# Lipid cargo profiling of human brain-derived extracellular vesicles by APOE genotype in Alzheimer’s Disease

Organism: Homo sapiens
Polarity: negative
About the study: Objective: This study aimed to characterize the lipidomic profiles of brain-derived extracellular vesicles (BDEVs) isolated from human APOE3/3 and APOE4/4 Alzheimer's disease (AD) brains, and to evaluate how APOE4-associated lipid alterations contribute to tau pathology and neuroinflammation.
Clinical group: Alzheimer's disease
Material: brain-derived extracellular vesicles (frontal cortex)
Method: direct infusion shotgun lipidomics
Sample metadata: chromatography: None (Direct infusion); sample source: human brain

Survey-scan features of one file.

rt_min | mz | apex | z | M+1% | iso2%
0.52 | 918.544 | 8.7e4 | - | - | -
0.52 | 657.365 | 5.7e4 | - | - | -
0.56 | 786.567 | 1.3e5 | - | - | -
0.56 | 754.942 | 8.0e4 | - | - | -
0.57 | 942.927 | 1.3e5 | - | - | -
0.57 | 769.573 | 7.2e4 | - | - | -
0.57 | 652.393 | 1.2e5 | - | - | -
0.57 | 943.803 | 9.4e4 | - | - | -
0.57 | 631.508 | 9.3e4 | - | - | -
0.57 | 658.572 | 8.8e4 | - | - | -
0.57 | 690.946 | 8.0e4 | - | - | -
0.57 | 920.926 | 7.5e4 | - | - | -
0.58 | 749.531 | 1.0e5 | - | - | -
0.58 | 656.511 | 7.6e4 | - | - | -
0.58 | 622.372 | 6.8e4 | - | - | -
0.58 | 950.533 | 6.7e4 | - | - | -
0.58 | 914.505 | 6.2e4 | - | - | -
0.59 | 858.928 | 1.0e5 | - | - | -
0.59 | 801.566 | 8.8e4 | - | - | -
0.59 | 687.152 | 7.0e4 | - | - | -
0.59 | 881.501 | 7.0e4 | - | - | -
0.60 | 594.379 | 1.3e5 | - | - | -
0.60 | 749.996 | 1.1e5 | - | - | -
0.60 | 624.954 | 9.4e4 | - | - | -
0.60 | 590.952 | 9.2e4 | - | - | -
0.60 | 805.522 | 8.3e4 | - | - | -
0.60 | 637.300 | 5.9e4 | - | - | -
0.60 | 650.368 | 5.6e4 | - | - | -
0.61 | 744.491 | 7.7e4 | - | - | -
0.61 | 914.540 | 7.1e4 | - | - | -
0.62 | 808.512 | 1.4e5 | - | - | -
0.62 | 552.273 | 9.4e4 | - | - | -
0.62 | 580.363 | 9.4e4 | - | - | -
0.62 | 564.340 | 9.0e4 | - | - | -
0.62 | 657.365 | 8.3e4 | - | - | -
0.62 | 896.567 | 7.7e4 | - | - | -
0.62 | 846.659 | 7.6e4 | - | - | -
0.62 | 715.509 | 6.7e4 | - | - | -
0.62 | 799.565 | 6.4e4 | - | - | -
0.63 | 886.509 | 8.2e4 | - | - | -
0.64 | 575.948 | 1.0e5 | - | - | -
0.64 | 603.477 | 8.8e4 | - | - | -
0.64 | 634.336 | 8.5e4 | - | - | -
0.64 | 581.372 | 7.4e4 | - | - | -
0.64 | 790.940 | 6.5e4 | - | - | -
0.64 | 640.949 | 5.5e4 | - | - | -
0.65 | 698.973 | 1.0e5 | - | - | -
0.65 | 643.555 | 8.9e4 | - | - | -
0.65 | 868.607 | 7.2e4 | - | - | -
0.65 | 804.539 | 7.0e4 | - | - | -
0.66 | 762.566 | 1.8e5 | - | - | -
0.66 | 805.521 | 8.3e4 | - | - | -
0.66 | 667.945 | 7.3e4 | - | - | -
0.66 | 765.526 | 7.0e4 | - | - | -
0.66 | 976.930 | 7.0e4 | - | - | -
0.67 | 752.558 | 8.2e4 | - | - | -
0.67 | 558.956 | 7.3e4 | - | - | -
0.67 | 755.542 | 6.4e4 | - | - | -
0.68 | 902.548 | 1.1e5 | - | - | -
0.68 | 920.926 | 1.0e5 | - | - | -
0.68 | 875.612 | 9.3e4 | - | - | -
0.68 | 658.527 | 9.2e4 | - | - | -
0.68 | 960.937 | 9.2e4 | - | - | -
0.68 | 808.527 | 9.0e4 | - | - | -
0.68 | 782.548 | 7.0e4 | - | - | -
0.68 | 627.532 | 6.9e4 | - | - | -
0.68 | 881.501 | 6.7e4 | - | - | -
0.68 | 876.652 | 6.1e4 | - | - | -
0.69 | 770.506 | 1.5e5 | - | - | -
0.69 | 793.559 | 1.3e5 | - | - | -
0.69 | 992.924 | 1.3e5 | - | - | -
0.69 | 795.573 | 1.2e5 | - | - | -
0.69 | 681.579 | 9.4e4 | - | - | -
0.69 | 635.336 | 9.2e4 | - | - | -
0.69 | 643.448 | 9.1e4 | - | - | -
0.69 | 763.526 | 8.7e4 | - | - | -
0.69 | 846.622 | 8.3e4 | - | - | -
0.69 | 868.535 | 8.2e4 | - | - | -
0.69 | 763.570 | 8.2e4 | - | - | -
0.69 | 876.588 | 8.0e4 | - | - | -
0.69 | 653.492 | 8.0e4 | - | - | -
0.69 | 779.521 | 7.6e4 | - | - | -
0.71 | 725.477 | 8.9e4 | - | - | -
0.71 | 687.153 | 6.5e4 | - | - | -
0.71 | 591.403 | 6.8e4 | - | - | -
0.72 | 881.520 | 1.7e5 | - | - | -
0.72 | 843.596 | 1.2e5 | - | - | -
0.72 | 736.405 | 1.1e5 | - | - | -
0.72 | 596.358 | 1.0e5 | - | - | -
0.72 | 703.521 | 9.8e4 | - | - | -
0.72 | 756.518 | 8.2e4 | - | - | -
0.72 | 796.600 | 8.1e4 | - | - | -
0.72 | 871.535 | 7.9e4 | - | - | -
0.72 | 899.511 | 7.9e4 | - | - | -
0.72 | 696.373 | 7.6e4 | - | - | -
0.72 | 668.379 | 7.3e4 | - | - | -
0.72 | 826.941 | 7.0e4 | - | - | -
0.73 | 826.560 | 1.2e5 | - | - | -
0.73 | 844.535 | 1.1e5 | - | - | -
0.73 | 698.471 | 9.3e4 | - | - | -
0.73 | 594.380 | 9.3e4 | - | - | -
0.73 | 935.670 | 8.5e4 | - | - | -
0.73 | 809.938 | 8.4e4 | - | - | -
0.73 | 775.533 | 7.9e4 | - | - | -
0.73 | 617.948 | 7.5e4 | - | - | -
0.73 | 764.559 | 7.5e4 | - | - | -
0.74 | 752.534 | 1.0e5 | - | - | -
0.74 | 892.645 | 7.8e4 | - | - | -
0.74 | 836.945 | 6.9e4 | - | - | -
0.75 | 600.533 | 9.5e4 | - | - | -
0.75 | 749.997 | 9.4e4 | 2 | 105 | -
0.75 | 660.554 | 7.7e4 | - | - | -
0.75 | 790.940 | 6.6e4 | - | - | -
0.76 | 867.522 | 8.8e4 | - | - | -
0.76 | 580.964 | 8.3e4 | - | - | -
0.77 | 806.571 | 6.8e4 | - | - | -
0.78 | 751.004 | 7.8e4 | - | - | -
0.78 | 800.508 | 9.9e4 | - | - | -
0.78 | 780.517 | 9.7e4 | - | - | -
0.78 | 775.534 | 9.1e4 | - | - | -
0.78 | 842.549 | 7.8e4 | - | - | -
0.78 | 564.340 | 7.3e4 | - | - | -
0.78 | 637.300 | 7.2e4 | - | - | -
0.78 | 769.572 | 7.1e4 | - | - | -
0.79 | 827.493 | 1.4e5 | - | - | -
0.79 | 974.789 | 9.2e4 | - | - | -
0.79 | 744.491 | 6.5e4 | - | - | -
0.79 | 727.492 | 5.3e4 | - | - | -
0.81 | 773.553 | 8.1e4 | - | - | -
0.81 | 830.551 | 8.0e4 | - | - | -
0.82 | 898.509 | 1.7e5 | - | - | -
0.82 | 759.941 | 1.5e5 | - | - | -
0.82 | 866.521 | 1.1e5 | - | - | -
0.82 | 700.485 | 9.1e4 | - | - | -
0.82 | 710.973 | 8.6e4 | - | - | -
0.83 | 925.927 | 1.2e5 | - | - | -
0.83 | 880.611 | 9.5e4 | - | - | -
0.83 | 812.508 | 8.0e4 | - | - | -
0.83 | 793.439 | 5.3e4 | - | - | -
0.85 | 787.570 | 7.8e4 | - | - | -
0.85 | 854.555 | 7.6e4 | - | - | -
0.85 | 823.567 | 6.9e4 | - | - | -
0.85 | 850.649 | 5.5e4 | - | - | -
0.85 | 795.573 | 1.0e5 | - | - | -
0.85 | 899.531 | 8.6e4 | - | - | -
0.85 | 892.646 | 7.7e4 | - | - | -
0.85 | 909.640 | 7.4e4 | - | - | -
0.85 | 891.607 | 7.3e4 | - | - | -
0.85 | 915.545 | 6.6e4 | - | - | -
0.85 | 630.551 | 6.1e4 | - | - | -
0.86 | 710.471 | 1.3e5 | - | - | -
0.86 | 602.530 | 1.1e5 | - | - | -
0.86 | 722.514 | 8.7e4 | - | - | -
0.86 | 822.538 | 8.0e4 | - | - | -
0.86 | 581.434 | 7.7e4 | - | - | -
0.86 | 872.531 | 7.5e4 | - | - | -
0.86 | 914.504 | 6.8e4 | - | - | -
0.88 | 749.532 | 1.4e5 | - | - | -
0.88 | 867.523 | 9.6e4 | - | - | -
0.88 | 763.511 | 8.2e4 | - | - | -
0.88 | 857.541 | 7.5e4 | - | - | -
0.88 | 807.537 | 6.6e4 | - | - | -
0.89 | 676.948 | 1.1e5 | - | - | -
0.89 | 826.941 | 1.0e5 | - | - | -
0.89 | 809.938 | 9.8e4 | - | - | -
0.89 | 580.363 | 8.2e4 | - | - | -
0.89 | 752.560 | 7.8e4 | - | - | -
0.89 | 727.529 | 7.3e4 | - | - | -
0.89 | 881.502 | 6.9e4 | - | - | -
0.89 | 741.438 | 6.5e4 | - | - | -
0.89 | 870.515 | 6.4e4 | - | - | -
0.89 | 599.322 | 6.3e4 | - | - | -
0.89 | 856.499 | 6.1e4 | - | - | -
0.90 | 851.528 | 1.1e5 | - | - | -
0.90 | 630.207 | 7.7e4 | - | - | -
0.90 | 603.532 | 7.6e4 | - | - | -
0.90 | 578.275 | 7.0e4 | - | - | -
0.90 | 799.566 | 6.5e4 | - | - | -
0.90 | 784.472 | 6.2e4 | - | - | -
0.90 | 637.300 | 6.2e4 | - | - | -
0.90 | 674.268 | 5.6e4 | - | - | -
0.91 | 799.587 | 7.2e4 | - | - | -
0.91 | 715.510 | 6.8e4 | - | - | -
0.91 | 749.996 | 6.4e4 | - | - | -
0.91 | 828.579 | 5.5e4 | - | - | -
0.91 | 594.380 | 8.6e4 | - | - | -
0.91 | 871.519 | 5.9e4 | - | - | -
0.91 | 930.535 | 5.6e4 | - | - | -
0.92 | 842.549 | 7.6e4 | - | - | -
0.92 | 560.455 | 7.6e4 | - | - | -
0.92 | 805.522 | 6.8e4 | - | - | -
0.95 | 875.613 | 6.1e4 | - | - | -
0.96 | 575.948 | 1.1e5 | - | - | -
0.96 | 854.936 | 6.4e4 | - | - | -
0.96 | 790.940 | 6.1e4 | - | - | -
0.97 | 823.533 | 9.2e4 | - | - | -
0.97 | 634.337 | 7.1e4 | - | - | -
0.97 | 876.937 | 6.6e4 | - | - | -
0.97 | 643.448 | 6.0e4 | - | - | -
0.98 | 799.550 | 8.4e4 | - | - | -
0.98 | 725.477 | 7.6e4 | - | - | -
0.98 | 846.623 | 6.6e4 | - | - | -
0.98 | 806.571 | 6.4e4 | - | - | -
0.98 | 798.564 | 9.9e4 | 1 | 57 | -
0.98 | 849.662 | 8.1e4 | - | - | -
0.98 | 871.536 | 6.9e4 | - | - | -
0.98 | 764.559 | 6.5e4 | - | - | -
0.98 | 744.492 | 6.1e4 | - | - | -
0.98 | 721.467 | 5.4e4 | - | - | -
0.99 | 754.576 | 5.1e4 | - | - | -
0.99 | 725.514 | 4.8e4 | - | - | -
1.00 | 626.952 | 1.1e5 | - | - | -
1.00 | 736.405 | 5.7e4 | - | - | -
1.05 | 949.567 | 7.5e4 | - | - | -
1.05 | 801.565 | 6.7e4 | - | - | -
1.05 | 965.562 | 6.5e4 | - | - | -
1.06 | 599.322 | 6.7e4 | - | - | -
1.06 | 558.314 | 6.4e4 | - | - | -
1.06 | 807.538 | 6.3e4 | - | - | -
1.06 | 867.522 | 5.9e4 | - | - | -
1.07 | 710.471 | 1.0e5 | 2 | 85 | -
1.07 | 850.648 | 9.3e4 | - | - | -
1.07 | 780.517 | 8.5e4 | - | - | -
1.07 | 974.789 | 8.5e4 | - | - | -
1.07 | 943.804 | 8.3e4 | - | - | -
1.07 | 658.572 | 7.9e4 | - | - | -
1.07 | 800.507 | 7.1e4 | - | - | -
1.07 | 851.564 | 6.8e4 | - | - | -
1.07 | 886.509 | 6.5e4 | - | - | -
1.07 | 660.554 | 6.5e4 | - | - | -
1.07 | 871.519 | 6.1e4 | - | - | -
1.07 | 914.504 | 6.0e4 | - | - | -
1.08 | 699.981 | 1.3e5 | - | - | -
1.08 | 594.380 | 9.7e4 | - | - | -
1.08 | 698.604 | 7.1e4 | - | - | -
1.08 | 610.452 | 6.8e4 | - | - | -
1.08 | 574.497 | 6.5e4 | - | - | -
1.08 | 918.544 | 6.3e4 | - | - | -
1.08 | 765.527 | 6.3e4 | - | - | -
1.08 | 756.519 | 5.8e4 | - | - | -
1.09 | 974.833 | 1.4e5 | - | - | -
1.09 | 830.550 | 9.3e4 | - | - | -
1.09 | 793.559 | 9.0e4 | - | - | -
1.09 | 728.526 | 7.9e4 | - | - | -
1.09 | 880.611 | 7.5e4 | - | - | -
1.09 | 653.493 | 7.4e4 | - | - | -
1.09 | 578.276 | 7.2e4 | - | - | -
1.09 | 899.531 | 7.1e4 | - | - | -
1.09 | 870.515 | 6.2e4 | - | - | -
1.09 | 721.467 | 5.7e4 | - | - | -
1.12 | 776.438 | 8.5e4 | - | - | -
1.12 | 763.526 | 7.1e4 | - | - | -
1.12 | 727.492 | 5.4e4 | - | - | -
1.12 | 801.566 | 5.3e4 | - | - | -
1.13 | 867.596 | 1.6e5 | - | - | -
1.13 | 792.554 | 1.6e5 | - | - | -
1.13 | 822.563 | 1.4e5 | 1 | 64 | -
1.13 | 807.503 | 1.4e5 | - | - | -
1.13 | 798.563 | 1.2e5 | - | - | -
1.13 | 912.570 | 1.1e5 | - | - | -
1.13 | 889.580 | 1.0e5 | - | - | -
1.13 | 836.620 | 9.4e4 | - | - | -
1.13 | 651.477 | 9.2e4 | - | - | -
1.13 | 697.411 | 8.8e4 | - | - | -
1.13 | 769.519 | 8.7e4 | - | - | -
1.13 | 922.658 | 8.7e4 | - | - | -
1.13 | 892.646 | 8.5e4 | - | - | -
1.13 | 876.652 | 8.2e4 | - | - | -
1.13 | 764.559 | 7.9e4 | - | - | -
1.13 | 597.430 | 7.6e4 | - | - | -
1.13 | 584.952 | 7.6e4 | - | - | -
1.13 | 823.532 | 7.5e4 | - | - | -
1.13 | 827.563 | 7.5e4 | - | - | -
1.13 | 805.522 | 7.1e4 | - | - | -
1.13 | 769.572 | 7.1e4 | - | - | -
1.13 | 763.570 | 6.8e4 | - | - | -
1.13 | 603.532 | 6.6e4 | - | - | -
1.13 | 868.952 | 6.4e4 | - | - | -
1.13 | 846.623 | 6.4e4 | - | - | -
1.14 | 617.948 | 8.0e4 | - | - | -
1.14 | 593.451 | 7.4e4 | - | - | -
1.14 | 976.931 | 7.3e4 | - | - | -
1.14 | 643.448 | 7.0e4 | - | - | -
1.14 | 790.940 | 6.4e4 | - | - | -
1.14 | 846.660 | 5.5e4 | - | - | -
1.19 | 630.551 | 4.1e4 | - | - | -
1.19 | 700.485 | 5.2e4 | - | - | -
1.19 | 988.845 | 5.0e4 | - | - | -
1.19 | 560.455 | 4.9e4 | - | - | -
1.19 | 693.446 | 4.8e4 | - | - | -
1.20 | 661.547 | 4.0e4 | - | - | -
1.21 | 634.337 | 5.5e4 | - | - | -
1.22 | 904.950 | 2.9e4 | - | - | -
1.24 | 626.951 | 9.4e4 | - | - | -
1.24 | 876.937 | 6.7e4 | - | - | -
1.24 | 846.623 | 6.5e4 | - | - | -
1.24 | 805.503 | 6.4e4 | - | - | -
1.24 | 805.520 | 6.0e4 | - | - | -
1.24 | 765.527 | 5.4e4 | - | - | -
1.24 | 796.516 | 5.1e4 | - | - | -
1.24 | 653.492 | 5.0e4 | - | - | -
1.24 | 574.497 | 4.9e4 | - | - | -
1.24 | 891.607 | 4.9e4 | - | - | -
1.24 | 826.435 | 4.8e4 | - | - | -
1.25 | 749.533 | 7.4e4 | - | - | -
1.25 | 669.579 | 5.8e4 | - | - | -
1.25 | 655.563 | 5.7e4 | - | - | -
1.25 | 854.503 | 5.6e4 | - | - | -
1.25 | 799.565 | 5.5e4 | - | - | -
1.25 | 934.944 | 4.9e4 | - | - | -
1.25 | 810.945 | 4.2e4 | - | - | -
1.25 | 755.542 | 3.1e4 | - | - | -
1.26 | 793.438 | 3.7e4 | - | - | -
1.27 | 804.939 | 4.1e4 | - | - | -
1.30 | 828.514 | 3.6e4 | - | - | -
1.31 | 560.455 | 5.0e4 | - | - | -
1.32 | 968.946 | 4.7e4 | - | - | -
1.33 | 954.928 | 7.7e4 | - | - | -
1.33 | 770.937 | 4.9e4 | - | - | -
1.34 | 808.527 | 7.0e4 | - | - | -
1.34 | 731.452 | 4.5e4 | - | - | -
1.35 | 819.519 | 1.6e5 | - | - | -
1.35 | 833.554 | 1.5e5 | - | - | -
1.35 | 864.651 | 1.4e5 | - | - | -
1.35 | 737.494 | 1.4e5 | 2 | 82 | -
1.35 | 809.517 | 1.3e5 | - | - | -
1.35 | 874.609 | 1.2e5 | - | - | -
1.35 | 894.627 | 1.1e5 | - | - | -
1.35 | 840.533 | 1.1e5 | 1 | 52 | -
1.35 | 614.528 | 1.1e5 | - | - | -
1.35 | 739.533 | 1.1e5 | - | - | -
1.35 | 860.943 | 1.0e5 | - | - | -
1.35 | 822.528 | 9.5e4 | - | - | -
1.35 | 592.362 | 8.5e4 | - | - | -
1.35 | 930.635 | 8.4e4 | - | - | -
1.35 | 877.674 | 8.4e4 | - | - | -
1.35 | 886.510 | 8.3e4 | - | - | -
1.35 | 812.508 | 7.1e4 | - | - | -
1.35 | 610.451 | 6.9e4 | - | - | -
1.35 | 949.566 | 6.7e4 | - | - | -
1.35 | 793.558 | 6.6e4 | - | - | -
1.35 | 876.652 | 6.6e4 | - | - | -
1.35 | 698.471 | 6.6e4 | - | - | -
1.35 | 710.471 | 6.3e4 | - | - | -
1.35 | 780.518 | 6.3e4 | - | - | -
1.35 | 671.595 | 5.2e4 | - | - | -
1.35 | 752.534 | 5.2e4 | - | - | -
1.35 | 637.300 | 5.1e4 | - | - | -
1.36 | 893.538 | 9.6e4 | - | - | -
1.36 | 782.548 | 7.7e4 | - | - | -
1.36 | 889.580 | 7.6e4 | - | - | -
1.36 | 799.549 | 7.1e4 | - | - | -
1.36 | 715.004 | 6.3e4 | - | - | -
1.36 | 599.321 | 5.9e4 | - | - | -
1.36 | 754.576 | 5.9e4 | - | - | -
1.36 | 800.507 | 5.8e4 | - | - | -
1.36 | 974.789 | 5.0e4 | - | - | -
1.36 | 634.336 | 4.8e4 | - | - | -
1.36 | 804.955 | 4.5e4 | - | - | -
1.38 | 918.543 | 6.0e4 | - | - | -
1.38 | 740.012 | 4.9e4 | - | - | -
1.38 | 580.363 | 4.7e4 | - | - | -
1.39 | 933.536 | 1.7e5 | - | - | -
1.39 | 876.625 | 1.6e5 | - | - | -
1.39 | 795.519 | 1.6e5 | - | - | -
1.39 | 713.996 | 1.4e5 | - | - | -
1.39 | 723.479 | 1.3e5 | - | - | -
1.39 | 745.559 | 1.3e5 | - | - | -
1.39 | 792.554 | 1.3e5 | - | - | -
1.39 | 841.581 | 1.3e5 | - | - | -
1.39 | 842.593 | 1.2e5 | - | - | -
1.39 | 801.548 | 1.2e5 | - | - | -
1.39 | 786.567 | 1.2e5 | - | - | -
1.39 | 819.537 | 1.1e5 | - | - | -
1.39 | 850.523 | 1.1e5 | - | - | -
1.39 | 596.357 | 1.1e5 | - | - | -
1.39 | 807.503 | 1.1e5 | - | - | -
1.39 | 780.569 | 1.0e5 | - | - | -
1.39 | 856.537 | 1.0e5 | - | - | -
1.39 | 814.524 | 9.7e4 | - | - | -
1.39 | 757.503 | 9.7e4 | - | - | -
1.39 | 898.509 | 9.6e4 | - | - | -
1.39 | 858.625 | 7.6e4 | - | - | -
1.39 | 655.334 | 7.5e4 | - | - | -
1.39 | 867.521 | 7.4e4 | - | - | -
1.39 | 866.521 | 6.4e4 | - | - | -
1.39 | 765.526 | 5.8e4 | - | - | -
1.39 | 594.379 | 5.7e4 | - | - | -
1.39 | 947.515 | 5.3e4 | - | - | -
1.39 | 558.314 | 4.7e4 | - | - | -
1.39 | 847.553 | 9.9e4 | - | - | -
1.39 | 798.564 | 8.0e4 | - | - | -
1.39 | 753.505 | 3.5e4 | - | - | -
1.42 | 617.948 | 6.5e4 | - | - | -
1.42 | 574.957 | 6.1e4 | - | - | -
1.42 | 796.516 | 5.4e4 | - | - | -
1.43 | 936.843 | 4.9e4 | - | - | -
1.45 | 809.551 | 1.5e5 | - | - | -
1.45 | 723.981 | 1.3e5 | - | - | -
1.45 | 932.523 | 1.3e5 | - | - | -
